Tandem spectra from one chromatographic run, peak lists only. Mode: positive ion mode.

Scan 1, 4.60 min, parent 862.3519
448.1277	999
392.0652	982
449.1305	140
336.0029	134
393.0678	103
345.0154	55
374.0547	40
665.2483	33

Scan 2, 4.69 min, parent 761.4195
401.2287	999
247.1663	236
402.2322	143
383.1816	99

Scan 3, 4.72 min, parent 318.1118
272.0799	999
290.0904	267
278.0469	263
295.0957	227
257.0803	162
254.0690	118
273.0414	98
255.0308	94
217.1219	68
273.0835	65

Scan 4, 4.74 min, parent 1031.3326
547.1335	999
420.0700	552
232.9863	183
360.0491	180
293.0072	131
460.1014	130
208.0024	99
333.0382	98
548.1365	93
273.0175	82

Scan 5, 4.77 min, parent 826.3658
406.0934	999
570.2128	973
392.0652	721
448.1276	497
571.2161	193
629.2622	158
407.0963	119
539.1954	98
336.0030	96
393.0680	84

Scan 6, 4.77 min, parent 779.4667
401.2284	999
247.1662	428
402.2319	159
248.1696	41

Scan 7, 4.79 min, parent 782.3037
585.2007	999
388.0960	456
431.1378	422
356.0695	387
402.2321	295
406.0936	234
392.0653	208
403.2350	206
586.2042	200
401.2286	191

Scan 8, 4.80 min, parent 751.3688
391.1416	999
751.3698	677
373.1309	544
237.0792	290
597.3080	277
414.1575	165
255.0897	144
443.2452	129
392.1449	118
313.1100	95

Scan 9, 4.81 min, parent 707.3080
391.1417	999
707.3078	562
373.1315	501
414.1576	203
237.0793	193
392.1451	117
255.0897	106
331.1207	68
527.1936	67
313.1100	66

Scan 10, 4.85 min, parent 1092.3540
392.0651	999
448.1276	891
336.0030	173
449.1306	102
393.0680	97
345.0155	73
374.0548	45

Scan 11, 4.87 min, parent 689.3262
355.1507	999
357.1661	684
177.0518	334
201.0882	253
356.1540	223
203.1039	125
358.1694	74

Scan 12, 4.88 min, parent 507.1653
392.0655	999
448.1280	776
336.0031	160
393.0685	105
449.1308	92
345.0158	78
374.0557	41
391.0567	40

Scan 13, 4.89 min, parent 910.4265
448.1278	999
392.0654	855
449.1309	192
393.0684	134
336.0031	109
86.0962	59
713.3193	54
227.1749	47
223.1435	41
345.0156	38

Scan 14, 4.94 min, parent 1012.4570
635.2877	999
653.2985	878
392.0652	738
448.1276	620
458.1614	617
388.0826	380
389.0901	329
438.1840	270
636.2912	241
654.3018	214

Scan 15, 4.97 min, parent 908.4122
448.1278	999
392.0653	861
449.1307	152
336.0030	112
393.0682	105
636.2600	43
345.0157	40
711.3046	39
693.2932	38
446.1321	35

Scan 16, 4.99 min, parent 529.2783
529.2827	999
407.2569	426
265.1581	245
85.0646	166
511.2663	153
113.0595	147
157.1009	131
295.2047	130
159.1165	104
453.2253	97

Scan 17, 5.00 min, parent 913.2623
392.0653	999
448.1278	928
716.1536	464
449.1309	219
393.0682	184
336.0031	145
717.1562	114
674.1425	111
447.1207	64
539.0764	60

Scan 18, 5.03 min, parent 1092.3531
448.1273	999
392.0649	902
336.0028	160
449.1303	112
393.0677	83
345.0154	65
374.0547	41

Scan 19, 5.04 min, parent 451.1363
394.0699	999
393.0680	250
338.0073	196
395.0721	193
451.1352	156
337.0047	115
347.0199	94
74.0963	55
376.0595	52
346.0187	41

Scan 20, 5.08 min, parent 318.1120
272.0800	999
290.0904	291
295.0957	254
254.0691	118
259.0960	80
277.0850	55
273.0833	53
236.0572	40
318.1129	36
278.1742	32

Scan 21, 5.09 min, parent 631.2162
434.1122	999
378.0497	849
392.0654	623
448.1279	509
336.0028	135
435.1158	127
345.0157	92
379.0522	82
449.1311	72
393.0684	64

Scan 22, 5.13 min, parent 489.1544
392.0650	999
448.1275	779
336.0029	200
393.0679	120
449.1305	109
345.0155	96
374.0547	61
350.0544	40
278.9815	36
334.9948	32

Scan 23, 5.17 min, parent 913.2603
392.0652	999
448.1277	899
716.1535	503
336.0031	158
449.1309	129
393.0681	117
674.1426	110
717.1555	78
447.1206	71
345.0153	62

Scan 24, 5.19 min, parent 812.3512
448.1279	999
392.0657	939
615.2466	307
391.0700	171
449.1309	157
513.1795	133
336.0033	118
393.0684	110
616.2499	76
597.2374	69

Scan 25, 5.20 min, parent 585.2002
391.0701	999
307.0129	682
335.0077	376
585.1994	339
363.0752	161
392.0736	121
432.0965	114
409.0805	90
334.0730	55
308.0160	52

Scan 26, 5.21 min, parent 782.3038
391.0702	999
585.2001	699
307.0129	454
335.0077	275
392.0704	199
586.2028	164
351.1608	136
363.0753	130
432.0966	117
409.0803	90

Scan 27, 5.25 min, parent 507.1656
392.0655	999
448.1279	826
336.0033	190
449.1306	113
393.0681	109
380.1307	88
345.0160	79
374.0550	56
111.0439	38
391.0576	33

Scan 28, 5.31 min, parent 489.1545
392.0651	999
448.1276	814
336.0030	211
393.0680	114
449.1306	113
345.0155	96
374.0549	62
350.0547	43
334.9945	35
278.9817	34

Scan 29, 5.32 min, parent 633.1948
633.1974	999
436.0923	475
418.0827	157
296.0461	118
392.0639	114
448.1279	112
297.0536	102
435.1167	85
437.0959	74
449.1305	62

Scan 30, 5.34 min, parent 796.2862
297.0538	999
796.2851	692
296.0461	651
383.1818	587
455.1115	512
436.0931	404
392.0671	304
418.0826	252
580.2296	225
391.0685	194

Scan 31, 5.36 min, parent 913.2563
392.0653	999
448.1278	969
716.1537	601
336.0033	150
449.1310	141
674.1428	137
717.1563	114
393.0681	107
447.1210	78
539.0764	68

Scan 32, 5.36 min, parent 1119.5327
759.3378	999
417.1574	442
760.3419	224
277.1105	103
399.1461	102
440.1731	90
448.1278	74
392.0645	72
418.1605	44
435.1680	37

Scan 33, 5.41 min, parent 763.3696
419.1730	999
279.1261	803
763.3685	483
401.1627	416
297.1365	326
442.1889	165
420.1764	153
302.1421	96
261.1148	93
280.1295	91

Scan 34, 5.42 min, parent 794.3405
391.0701	999
597.2369	833
307.0129	492
392.0700	378
335.0077	301
579.2262	264
448.1277	224
598.2403	195
363.0749	150
432.0963	127

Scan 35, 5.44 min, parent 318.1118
272.0800	999
295.0958	283
290.0904	283
254.0690	122
277.0851	60
273.0834	54
318.1124	53
123.0437	46
299.1996	44
278.1742	40

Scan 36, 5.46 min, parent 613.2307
391.0702	999
613.2308	838
307.0130	688
416.1270	572
335.0077	392
398.1162	368
473.1847	360
392.0756	250
276.0798	187
363.0753	177

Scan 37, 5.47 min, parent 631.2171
434.1122	999
378.0497	854
392.0654	653
448.1278	546
336.0026	128
435.1162	124
345.0158	85
379.0523	76
449.1313	65
393.0681	64

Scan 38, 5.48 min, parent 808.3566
392.0653	999
448.1277	782
611.2521	534
406.0934	254
439.1791	251
358.1088	221
336.0030	160
242.0746	142
612.2551	128
495.1687	126

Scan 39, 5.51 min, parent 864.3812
448.1277	999
392.0652	804
449.1306	143
336.0029	104
393.0681	93
345.0156	41

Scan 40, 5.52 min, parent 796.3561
599.2524	999
391.0701	952
392.0717	482
307.0128	463
335.0076	295
600.2554	247
448.1277	202
363.0749	144
384.1372	137
459.2056	127

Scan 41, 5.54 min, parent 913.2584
448.1278	999
392.0653	946
716.1537	622
449.1310	160
674.1428	134
393.0683	126
336.0030	124
717.1566	116
447.1215	75
539.0767	67

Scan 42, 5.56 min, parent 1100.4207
700.1578	999
388.0827	177
701.1604	165
539.0760	67
643.0883	45
521.0651	43
699.1663	38
392.0650	32

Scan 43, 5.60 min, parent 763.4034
392.0656	999
448.1279	949
566.2999	917
312.0759	896
286.0605	650
311.0681	601
230.9820	432
212.9714	374
287.0428	250
310.0595	221

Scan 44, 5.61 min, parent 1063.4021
419.1742	999
448.1274	202
392.0652	185
420.1773	100
363.1118	31
336.0029	31

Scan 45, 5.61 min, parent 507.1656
392.0656	999
448.1281	817
336.0034	177
449.1312	104
393.0684	96
345.0157	77
471.1068	57
374.0552	51
489.1122	32

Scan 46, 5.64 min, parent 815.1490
509.0758	999
523.0908	718
481.0808	636
522.0832	521
453.0132	497
497.0753	410
797.1367	392
494.0905	298
467.0286	289
521.0755	286

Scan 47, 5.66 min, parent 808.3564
392.0654	999
448.1279	973
611.2517	264
406.0936	208
449.1308	144
336.0033	127
393.0682	118
439.1792	109
358.1089	67
612.2549	67

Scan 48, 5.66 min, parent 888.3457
448.1278	999
392.0653	869
528.1907	259
336.0030	128
449.1308	118
393.0682	82
691.3148	49
345.0157	49
527.1230	36
374.0551	35

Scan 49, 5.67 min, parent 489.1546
392.0651	999
448.1275	798
336.0030	207
393.0679	125
449.1306	122
345.0155	94
374.0548	55
350.0547	39
278.9816	35
334.9947	32

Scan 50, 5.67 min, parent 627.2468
430.1425	999
627.2468	928
406.0936	504
398.1163	440
276.0800	344
473.1846	292
274.0644	258
294.0905	200
352.1116	154
431.1456	142

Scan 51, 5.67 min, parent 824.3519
627.2472	999
430.1427	640
392.0655	597
448.1280	561
398.1164	308
406.0935	296
628.2499	243
449.1310	201
473.1847	189
393.0680	164

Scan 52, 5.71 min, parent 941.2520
448.1278	999
392.0653	929
336.0030	147
449.1307	141
393.0682	105
345.0158	53
374.0548	36

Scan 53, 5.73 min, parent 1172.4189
528.1904	999
529.1934	168
569.2163	126
392.0652	100
448.1277	85
334.1088	34
495.1560	31

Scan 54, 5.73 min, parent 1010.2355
392.0654	999
448.1279	933
795.1223	270
813.1304	232
538.0785	225
539.0847	154
336.0032	149
449.1312	141
751.1317	140
741.1483	133

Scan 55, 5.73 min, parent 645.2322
448.1280	999
392.0655	900
336.0032	152
449.1310	119
393.0684	84
345.0156	56
374.0551	44

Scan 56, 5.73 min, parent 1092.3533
448.1276	999
392.0651	901
336.0030	152
449.1306	105
393.0680	77
345.0156	63
374.0550	43

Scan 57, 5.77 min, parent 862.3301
392.0653	999
448.1277	987
311.0440	214
336.0030	147
449.1310	111
119.0853	106
393.0681	89
345.0156	48
531.1535	45
280.2627	42

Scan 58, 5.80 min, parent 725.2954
528.1909	999
529.1938	201
569.2169	104

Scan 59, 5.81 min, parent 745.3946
448.1278	999
392.0653	991
384.2217	361
383.2182	346
333.0887	309
500.2682	191
286.0604	170
377.1511	166
449.1310	146
336.0029	139

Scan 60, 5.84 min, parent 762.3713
392.0655	999
448.1279	862
454.1511	348
565.2678	233
275.0571	193
399.2130	168
449.1309	165
393.0686	143
336.0031	143
424.1408	125

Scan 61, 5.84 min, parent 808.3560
448.1278	999
392.0653	915
611.2527	170
449.1307	163
393.0682	121
336.0030	112
406.0933	97
374.1036	95
457.1899	50
612.2557	44

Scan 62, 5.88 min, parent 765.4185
392.0653	999
448.1278	921
312.0757	808
568.3152	716
286.0603	596
311.0679	573
230.9819	395
212.9713	350
507.2627	287
508.2691	222

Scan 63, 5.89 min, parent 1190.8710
318.2993	999
873.5771	304
300.2889	220
282.2785	204
332.1959	136
855.5662	117
319.3027	79
874.5792	77
445.2795	76
742.4841	72

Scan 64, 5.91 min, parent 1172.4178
528.1904	999
529.1934	150
569.2163	133
392.0653	104
448.1277	88
334.1089	30

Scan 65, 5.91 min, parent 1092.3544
392.0649	999
448.1273	972
336.0028	173
449.1304	115
393.0677	97
345.0154	73
374.0547	47
350.0545	31

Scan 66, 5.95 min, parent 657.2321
448.1279	999
392.0654	955
336.0031	137
449.1312	125
393.0683	94
318.2995	70
60.0445	62
460.1285	61
345.0158	51
319.3027	48

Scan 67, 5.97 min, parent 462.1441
406.0811	999
462.1440	578
350.0179	157
407.0840	125
444.1060	105
359.0317	99
392.0653	78
350.0561	67
388.0708	56
119.0838	34

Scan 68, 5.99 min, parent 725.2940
528.1907	999
529.1937	195
569.2166	106
334.1089	34

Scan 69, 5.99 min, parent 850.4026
448.1278	999
392.0653	971
449.1308	142
336.0030	139
653.2987	136
485.1482	114
393.0682	109
498.1554	59
345.0160	43
654.3029	37

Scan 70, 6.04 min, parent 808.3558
448.1279	999
392.0654	881
449.1308	153
336.0031	109
393.0681	102
391.0702	79
579.2253	61
345.0160	40
374.0556	32

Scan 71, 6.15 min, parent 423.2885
137.1322	999
423.2917	722
173.0957	488
107.0853	332
383.2180	315
95.0853	311
121.1010	310
81.0697	295
181.1583	274
243.1374	215

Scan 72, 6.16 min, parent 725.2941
528.1907	999
529.1937	174
569.2166	114

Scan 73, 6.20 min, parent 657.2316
448.1277	999
392.0652	961
336.0030	129
449.1308	128
393.0682	93
460.1282	56
345.0154	52
657.2320	43
374.0548	40

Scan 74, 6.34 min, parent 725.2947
528.1907	999
529.1937	182
569.2165	115
335.1882	33
334.1091	32

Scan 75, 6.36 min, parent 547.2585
332.1425	999
278.0963	259
333.1480	241
330.1265	179
373.1690	166
351.1602	139
250.1045	112
475.2002	93
55.9334	87
529.2528	80

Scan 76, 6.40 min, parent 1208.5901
528.1903	999
687.3757	606
393.1220	243
849.4277	167
529.1934	142
405.1219	130
569.2162	126
688.3790	120
367.1064	111
390.1224	94

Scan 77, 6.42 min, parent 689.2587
392.0653	999
448.1277	970
492.1540	664
404.0652	233
460.1280	178
436.0912	163
336.0029	161
348.0027	142
405.0719	136
449.1308	132

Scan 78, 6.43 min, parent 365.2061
198.1121	999
304.2627	308
168.1016	215
305.2662	91
329.2101	68
199.1155	59
109.1010	48
153.0907	48
189.1635	46
95.0854	44

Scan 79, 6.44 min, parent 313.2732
57.0701	999
71.0855	838
85.1010	569
95.0854	526
81.0698	347
83.0854	323
57.0337	278
109.1010	266
69.0699	209
67.0542	176

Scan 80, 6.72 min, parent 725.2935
528.1907	999
529.1937	198
569.2166	127
334.1090	31

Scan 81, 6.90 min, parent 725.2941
528.1906	999
529.1934	177
569.2165	121
334.1088	32

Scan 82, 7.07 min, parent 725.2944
528.1909	999
529.1940	192
569.2169	122
334.1091	30

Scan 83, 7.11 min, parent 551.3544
184.0730	999
551.3546	972
184.1691	96
86.0962	79
185.0765	74
124.9995	37

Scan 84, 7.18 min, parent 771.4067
392.0653	999
448.1278	901
574.3044	503
336.0030	137
449.1309	128
281.0576	120
393.0686	115
575.3076	115
377.2001	107
351.0991	56

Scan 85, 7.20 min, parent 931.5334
608.2527	999
609.2546	207
649.2784	194
650.2813	45

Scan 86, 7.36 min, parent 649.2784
608.2527	999
609.2546	188
649.2786	188

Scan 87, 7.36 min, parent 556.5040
556.5030	999
186.1484	940
515.1779	90
354.3352	76
168.1379	44
187.1514	42
200.1643	37
72.0807	32
98.0597	30

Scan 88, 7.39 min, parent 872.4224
528.1903	999
529.1934	168
569.2161	138

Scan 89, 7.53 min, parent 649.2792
608.2527	999
609.2548	190
649.2783	179

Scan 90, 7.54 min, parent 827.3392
608.2529	999
528.1906	273
609.2547	254
827.3388	199
649.2786	176
299.1484	100
650.2807	51
529.1929	40
569.2167	37
282.1458	37

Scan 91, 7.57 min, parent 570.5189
200.1641	999
570.5187	954
529.1937	306
354.3355	76
182.1536	61
201.1674	59
530.1957	50
98.0599	34
72.0807	33

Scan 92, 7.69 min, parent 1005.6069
609.2596	999
680.3088	908
465.1307	735
412.1558	296
637.2911	286
610.2614	200
681.3121	194
438.1432	184
135.0801	182
209.1167	107

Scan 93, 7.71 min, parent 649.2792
608.2524	999
649.2783	201
609.2544	194

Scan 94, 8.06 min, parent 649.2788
608.2526	999
609.2546	186
649.2783	125

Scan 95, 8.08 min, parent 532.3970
532.3949	999
225.1093	658
335.1614	103
334.1578	58
308.2940	58
376.1877	42
226.1128	39
375.1848	25

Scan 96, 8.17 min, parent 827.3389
608.2527	999
609.2546	241
827.3362	212
649.2785	187
299.1482	106
650.2819	51
282.1458	44

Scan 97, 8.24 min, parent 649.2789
608.2530	999
609.2550	215
649.2786	143

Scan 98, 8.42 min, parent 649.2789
608.2524	999
609.2545	189
649.2782	126

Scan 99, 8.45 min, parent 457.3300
81.0697	999
95.0853	907
109.1010	859
309.2780	747
69.0698	737
127.0751	642
139.0751	613
149.1322	581
457.3347	562
121.0646	550

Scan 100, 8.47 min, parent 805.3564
608.2529	999
609.2549	259
649.2787	245
146.9814	94
650.2818	64
86.0962	44

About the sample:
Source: Alternaria
MS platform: Q Exactive
Preparation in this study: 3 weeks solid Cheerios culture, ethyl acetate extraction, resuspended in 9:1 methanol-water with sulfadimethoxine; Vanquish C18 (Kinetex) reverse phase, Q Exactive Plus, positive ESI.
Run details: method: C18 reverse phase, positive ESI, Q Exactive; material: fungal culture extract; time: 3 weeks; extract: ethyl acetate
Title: Chemical and Genetic Fungal Diversity
MassIVE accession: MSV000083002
